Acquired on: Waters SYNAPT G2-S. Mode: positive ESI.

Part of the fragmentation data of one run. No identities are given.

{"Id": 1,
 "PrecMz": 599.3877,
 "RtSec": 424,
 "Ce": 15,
 "moz": [116.106, 121.103, 150.908, 157.069, 159.063, 184.176, 202.107, 216.120, 216.125, 223.063, 262.924, 285.181, 318.846, 327.229, 335.204, 373.065, 375.727, 383.013, 385.272, 426.991, 433.789, 441.815, 458.741, 459.661, 462.320, 463.683, 468.350, 476.482, 481.961, 499.305, 500.366, 513.806, 519.697, 548.444, 553.710, 599.393],
 "I": [28, 43, 37, 32, 24, 52, 83, 31, 57, 23, 27, 40, 22, 27, 22, 26, 24, 26, 39, 21, 29, 28, 51, 26, 21, 26, 26, 41, 28, 24, 25, 28, 27, 30, 27, 100]}

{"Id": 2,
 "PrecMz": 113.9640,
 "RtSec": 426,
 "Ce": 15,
 "moz": [104.452, 105.720],
 "I": [89, 100]}

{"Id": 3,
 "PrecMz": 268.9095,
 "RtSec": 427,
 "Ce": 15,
 "moz": [123.012, 127.888, 132.905, 140.985, 150.913, 156.889, 162.869, 172.940, 175.811, 177.901, 181.042, 182.943, 183.913, 185.030, 185.881, 187.021, 187.856, 190.894, 192.871, 193.873, 194.888, 197.137, 198.934, 203.939, 207.875, 208.248, 210.879, 210.886, 210.899, 212.874, 218.916, 226.122, 231.112, 248.240, 250.224, 255.061],
 "I": [33, 35, 63, 33, 35, 60, 67, 100, 33, 52, 80, 41, 33, 67, 37, 70, 89, 98, 41, 59, 46, 54, 67, 41, 48, 48, 78, 37, 46, 67, 48, 43, 41, 89, 59, 70]}

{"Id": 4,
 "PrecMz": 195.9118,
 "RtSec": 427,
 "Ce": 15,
 "moz": [106.994, 122.950, 125.895, 132.904, 136.091, 136.970, 136.975, 136.992, 138.887, 140.963, 141.072, 153.067, 154.071, 154.982, 156.979, 181.110],
 "I": [52, 55, 38, 43, 30, 60, 17, 25, 75, 30, 35, 100, 30, 32, 32, 27]}

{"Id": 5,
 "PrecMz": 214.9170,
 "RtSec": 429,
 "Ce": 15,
 "moz": [115.925, 116.923, 116.931, 127.864, 133.931, 141.008, 148.935, 174.011, 177.906, 180.090, 194.934, 200.087, 202.071, 204.092],
 "I": [42, 54, 56, 85, 29, 35, 52, 44, 31, 37, 100, 52, 69, 29]}

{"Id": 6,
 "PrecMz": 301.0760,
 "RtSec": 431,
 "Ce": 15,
 "moz": [112.899, 114.883, 123.082, 128.871, 128.944, 129.877, 163.879, 165.917, 171.916, 172.862, 180.881, 195.866, 196.871, 197.871, 202.858, 204.835, 209.875, 210.890, 211.098, 215.018, 216.897, 219.865, 225.896, 226.895, 230.906, 235.868, 237.879, 243.897, 245.850, 245.890, 247.138, 258.893, 275.093, 275.837, 284.816, 299.184],
 "I": [45, 34, 36, 68, 43, 40, 45, 53, 49, 85, 72, 72, 68, 49, 60, 57, 68, 68, 38, 40, 40, 51, 40, 45, 100, 47, 51, 57, 40, 34, 34, 40, 34, 47, 49, 34]}

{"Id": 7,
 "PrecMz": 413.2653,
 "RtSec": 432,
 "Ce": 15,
 "moz": [135.004, 153.069, 156.892, 202.856, 204.798, 208.100, 208.853, 222.839, 236.834, 239.876, 241.962, 244.795, 249.830, 260.034, 260.795, 265.801, 265.815, 267.846, 280.090, 284.838, 289.099, 292.831, 294.793, 294.865, 297.080, 301.144, 312.065, 313.835, 313.852, 329.843, 339.825, 343.264, 349.749, 355.764, 355.954, 369.763],
 "I": [31, 69, 48, 29, 50, 29, 41, 56, 46, 62, 46, 29, 44, 31, 42, 29, 29, 33, 31, 35, 40, 71, 100, 39, 54, 40, 50, 40, 58, 40, 69, 48, 31, 31, 73, 65]}

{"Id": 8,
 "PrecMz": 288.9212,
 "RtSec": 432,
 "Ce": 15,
 "moz": [100.932, 111.904, 112.049, 112.985, 121.034, 128.872, 140.914, 143.929, 149.908, 153.914, 156.087, 156.892, 158.869, 159.867, 163.004, 172.875, 189.871, 192.876, 196.876, 198.915, 201.047, 204.830, 206.902, 208.872, 209.866, 210.854, 212.877, 212.884, 217.839, 222.111, 230.884, 231.913, 232.823, 232.840, 232.903, 242.050],
 "I": [51, 38, 64, 58, 36, 44, 32, 40, 56, 84, 27, 27, 55, 51, 25, 29, 42, 38, 58, 55, 36, 58, 27, 27, 44, 38, 27, 29, 27, 40, 27, 85, 49, 49, 60, 100]}

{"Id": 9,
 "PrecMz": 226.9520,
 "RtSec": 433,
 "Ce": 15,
 "moz": [104.994, 132.905, 133.146, 134.901, 135.906, 147.965, 148.913, 149.907, 150.915, 151.904, 156.888, 166.909, 167.875, 167.918, 170.926, 177.952, 185.879, 186.014, 190.929, 190.937, 194.978],
 "I": [8, 100, 10, 8, 8, 8, 12, 58, 10, 12, 15, 8, 9, 9, 12, 10, 16, 18, 12, 9, 12]}

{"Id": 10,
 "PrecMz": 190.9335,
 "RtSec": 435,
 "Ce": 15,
 "moz": [107.046, 107.052, 130.923, 135.046, 150.915, 152.901, 158.029, 164.070, 165.796, 168.927, 175.047, 177.046],
 "I": [32, 86, 32, 68, 61, 100, 52, 44, 30, 30, 28, 52]}

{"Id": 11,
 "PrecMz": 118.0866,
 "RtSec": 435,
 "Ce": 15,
 "moz": [107.556, 116.079, 118.089],
 "I": [100, 56, 62]}

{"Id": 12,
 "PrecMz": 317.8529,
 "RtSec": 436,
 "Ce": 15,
 "moz": [105.069, 129.903, 134.942, 141.891, 145.101, 147.036, 174.812, 176.059, 184.920, 186.874, 192.814, 196.951, 197.238, 199.836, 204.927, 209.833, 216.861, 216.898, 225.832, 227.116, 231.834, 234.900, 237.125, 238.883, 245.903, 257.856, 259.896, 265.828, 267.880, 268.842, 270.760, 274.769, 277.858, 282.884, 286.794, 299.859],
 "I": [37, 39, 33, 37, 47, 53, 78, 53, 37, 100, 47, 37, 80, 33, 71, 37, 47, 53, 33, 37, 49, 35, 65, 37, 41, 55, 59, 39, 37, 61, 37, 33, 45, 73, 41, 35]}

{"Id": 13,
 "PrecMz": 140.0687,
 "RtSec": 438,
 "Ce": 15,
 "moz": [118.871, 120.283, 128.873, 130.591, 137.069],
 "I": [57, 100, 89, 54, 54]}

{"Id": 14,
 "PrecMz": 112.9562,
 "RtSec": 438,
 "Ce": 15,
 "moz": [102.264, 104.955],
 "I": [100, 47]}

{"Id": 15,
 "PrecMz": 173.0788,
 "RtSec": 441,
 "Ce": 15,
 "moz": [112.956, 113.155, 130.963, 130.967, 136.974, 144.078, 154.980, 159.051],
 "I": [16, 22, 28, 61, 100, 18, 17, 25]}

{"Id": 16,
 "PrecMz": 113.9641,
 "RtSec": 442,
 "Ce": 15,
 "moz": [105.581],
 "I": [100]}

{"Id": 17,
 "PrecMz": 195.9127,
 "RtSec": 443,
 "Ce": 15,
 "moz": [106.964, 107.052, 113.996, 122.946, 123.983, 136.046, 136.078, 136.968, 136.972, 137.972, 138.952, 138.968, 153.058, 154.090, 154.983, 156.962, 159.086, 162.037, 167.073, 178.945],
 "I": [28, 43, 27, 29, 34, 59, 54, 57, 75, 24, 34, 28, 100, 26, 47, 32, 29, 25, 40, 59]}

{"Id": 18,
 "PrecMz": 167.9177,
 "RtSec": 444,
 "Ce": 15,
 "moz": [115.053, 130.966, 148.922],
 "I": [96, 67, 100]}

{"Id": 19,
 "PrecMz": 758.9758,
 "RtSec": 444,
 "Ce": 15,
 "moz": [101.069, 139.094, 167.948, 184.073, 217.119, 226.948, 269.141, 276.273, 377.731, 380.762, 407.150, 419.735, 420.707, 468.780, 473.286, 480.831, 487.650, 489.213, 512.529, 554.691, 557.746, 565.283, 601.245, 609.720, 625.770, 655.715, 657.613, 664.649, 674.643, 686.703, 707.774, 711.047, 719.654, 735.393, 744.384, 749.855],
 "I": [33, 35, 33, 53, 32, 50, 35, 60, 37, 48, 48, 57, 37, 70, 53, 55, 32, 43, 33, 52, 40, 60, 73, 43, 37, 35, 40, 50, 40, 73, 47, 100, 42, 38, 77, 60]}

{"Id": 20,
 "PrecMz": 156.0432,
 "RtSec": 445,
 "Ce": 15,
 "moz": [115.964, 116.061, 128.065, 142.694],
 "I": [40, 45, 100, 38]}

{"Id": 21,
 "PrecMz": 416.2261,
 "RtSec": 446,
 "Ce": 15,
 "moz": [100.053, 105.034, 115.042, 124.121, 159.064, 176.096, 188.101, 189.868, 193.868, 213.851, 216.119, 216.126, 219.054, 255.148, 256.996, 266.840, 267.808, 288.823, 298.823, 303.785, 311.838, 312.824, 312.849, 323.154, 327.241, 330.766, 335.700, 338.151, 349.365, 349.657, 355.765, 355.797, 363.931, 372.993, 388.683, 412.073],
 "I": [15, 17, 21, 13, 49, 12, 16, 15, 18, 13, 100, 87, 14, 19, 18, 12, 23, 14, 14, 13, 12, 22, 12, 12, 30, 13, 20, 12, 30, 15, 13, 12, 16, 14, 12, 26]}

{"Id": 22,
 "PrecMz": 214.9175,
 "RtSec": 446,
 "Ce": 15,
 "moz": [114.953, 116.933, 130.144, 136.870, 138.999, 141.010, 144.998, 145.076, 149.001, 150.090, 163.092, 173.108, 185.022, 197.864, 199.100],
 "I": [100, 55, 64, 36, 60, 79, 74, 43, 33, 62, 55, 45, 36, 36, 48]}

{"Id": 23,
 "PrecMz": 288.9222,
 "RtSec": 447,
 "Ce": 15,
 "moz": [116.931, 124.077, 127.866, 138.987, 138.993, 140.918, 141.018, 143.988, 151.875, 154.891, 156.886, 156.897, 171.858, 178.069, 178.076, 181.017, 184.073, 197.008, 201.886, 202.914, 203.887, 204.974, 211.872, 212.879, 218.865, 222.096, 229.868, 230.070, 230.889, 230.949, 231.864, 233.006, 242.904, 251.017, 253.102, 272.177],
 "I": [47, 46, 55, 61, 51, 35, 39, 55, 59, 43, 41, 42, 100, 38, 43, 49, 39, 37, 37, 51, 86, 37, 43, 45, 41, 43, 35, 47, 39, 45, 47, 51, 39, 55, 39, 37]}

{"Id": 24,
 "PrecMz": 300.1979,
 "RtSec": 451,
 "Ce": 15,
 "moz": [102.089, 102.094, 111.895, 120.998, 123.119, 128.870, 132.870, 140.068, 140.919, 144.866, 145.051, 146.051, 189.954, 190.849, 195.880, 196.907, 202.108, 202.870, 203.838, 211.873, 216.122, 219.873, 219.931, 237.028, 238.928, 240.882, 242.787, 256.136, 257.043, 257.095, 264.802, 264.879, 272.125, 276.901, 282.023, 282.813],
 "I": [17, 15, 32, 18, 42, 15, 15, 15, 39, 18, 26, 16, 18, 29, 18, 15, 100, 18, 24, 23, 15, 20, 20, 18, 23, 22, 18, 15, 16, 15, 17, 18, 64, 26, 22, 21]}

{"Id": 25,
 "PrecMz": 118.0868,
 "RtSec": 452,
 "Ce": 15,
 "moz": [110.947, 118.085, 118.090],
 "I": [37, 63, 100]}

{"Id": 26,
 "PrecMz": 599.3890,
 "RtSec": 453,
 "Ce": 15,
 "moz": [102.088, 102.091, 156.166, 202.108, 203.044, 218.128, 283.869, 284.185, 293.125, 317.268, 325.214, 336.117, 349.861, 364.028, 375.835, 385.274, 390.780, 398.898, 403.719, 404.862, 410.190, 417.781, 446.231, 446.765, 447.925, 486.780, 490.287, 500.718, 513.226, 513.711, 530.994, 577.739, 581.252, 583.720, 596.132, 599.388],
 "I": [31, 52, 27, 69, 33, 29, 26, 28, 27, 29, 35, 27, 52, 35, 39, 27, 32, 38, 85, 26, 27, 27, 27, 26, 36, 28, 67, 33, 27, 26, 32, 29, 32, 38, 41, 100]}

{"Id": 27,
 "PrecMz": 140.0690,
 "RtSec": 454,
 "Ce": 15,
 "moz": [102.014, 114.916, 135.325, 135.443],
 "I": [100, 31, 44, 67]}

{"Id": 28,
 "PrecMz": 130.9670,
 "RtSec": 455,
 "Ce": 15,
 "moz": [114.024],
 "I": [100]}

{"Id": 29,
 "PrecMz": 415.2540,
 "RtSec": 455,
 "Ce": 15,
 "moz": [203.903, 211.861, 221.848, 224.947, 227.740, 232.856, 242.819, 243.061, 247.844, 249.809, 249.836, 250.816, 250.836, 268.835, 277.176, 277.869, 278.833, 280.828, 283.818, 284.801, 290.770, 293.829, 301.826, 303.934, 313.843, 329.881, 330.851, 336.886, 339.830, 351.831, 352.823, 358.836, 362.362, 369.835, 382.799, 396.914],
 "I": [28, 31, 59, 19, 43, 26, 25, 19, 22, 20, 100, 28, 20, 20, 19, 31, 20, 23, 20, 31, 23, 24, 24, 62, 22, 25, 35, 20, 42, 24, 22, 30, 25, 33, 30, 33]}

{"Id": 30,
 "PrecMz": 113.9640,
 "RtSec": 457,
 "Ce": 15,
 "moz": [100.793, 103.231, 103.946, 104.923],
 "I": [74, 49, 100, 60]}
